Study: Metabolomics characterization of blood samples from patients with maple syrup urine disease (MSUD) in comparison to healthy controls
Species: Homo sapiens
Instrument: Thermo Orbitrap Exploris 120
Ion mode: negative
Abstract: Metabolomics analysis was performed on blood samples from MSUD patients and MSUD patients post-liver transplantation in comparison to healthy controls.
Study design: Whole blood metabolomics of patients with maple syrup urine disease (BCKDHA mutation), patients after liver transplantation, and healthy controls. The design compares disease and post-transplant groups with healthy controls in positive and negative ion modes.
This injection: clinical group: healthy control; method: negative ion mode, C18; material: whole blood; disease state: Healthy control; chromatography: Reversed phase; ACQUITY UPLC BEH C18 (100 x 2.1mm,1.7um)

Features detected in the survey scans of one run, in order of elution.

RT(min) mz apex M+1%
1.95 437.2910 4.6e4 -
1.95 555.2205 6.5e5 29
1.95 198.8644 5.3e5 -
1.95 383.9870 4.0e5 21
1.95 157.1233 3.7e5 18
1.95 519.1493 2.9e5 24
1.95 283.1103 9.0e4 -
1.95 387.9810 7.8e4 -
1.95 202.8631 7.7e4 -
1.95 745.2251 6.2e4 -
1.95 232.9738 6.0e4 -
1.95 287.1865 4.6e4 -
1.95 597.0926 4.5e4 -
1.96 445.1870 2.3e5 37
1.96 169.1234 1.8e5 -
1.96 277.1810 1.5e5 -
1.96 232.0467 1.2e5 -
1.96 275.0574 1.0e5 -
1.96 641.0908 7.3e4 -
1.96 320.0608 5.3e4 -
1.96 225.0252 5.2e4 -
1.96 223.0284 4.5e5 -
1.96 232.8675 1.4e5 -
1.96 286.8342 7.9e4 -
1.96 259.8645 7.1e4 -
1.96 431.1713 7.0e4 -
1.96 159.9192 6.7e4 -
1.96 224.0280 6.5e4 -
1.96 576.2943 5.5e4 -
1.96 243.9167 4.8e4 -
1.96 535.1232 7.6e4 -
1.96 431.3167 6.5e4 -
1.96 291.0659 4.7e4 -
1.97 192.0666 6.3e5 -
1.97 511.1831 2.7e5 29
1.97 240.0592 1.6e5 -
1.97 255.5895 1.3e5 -
1.97 411.1481 1.1e5 -
1.97 420.8741 7.9e4 -
1.97 242.0701 6.4e4 -
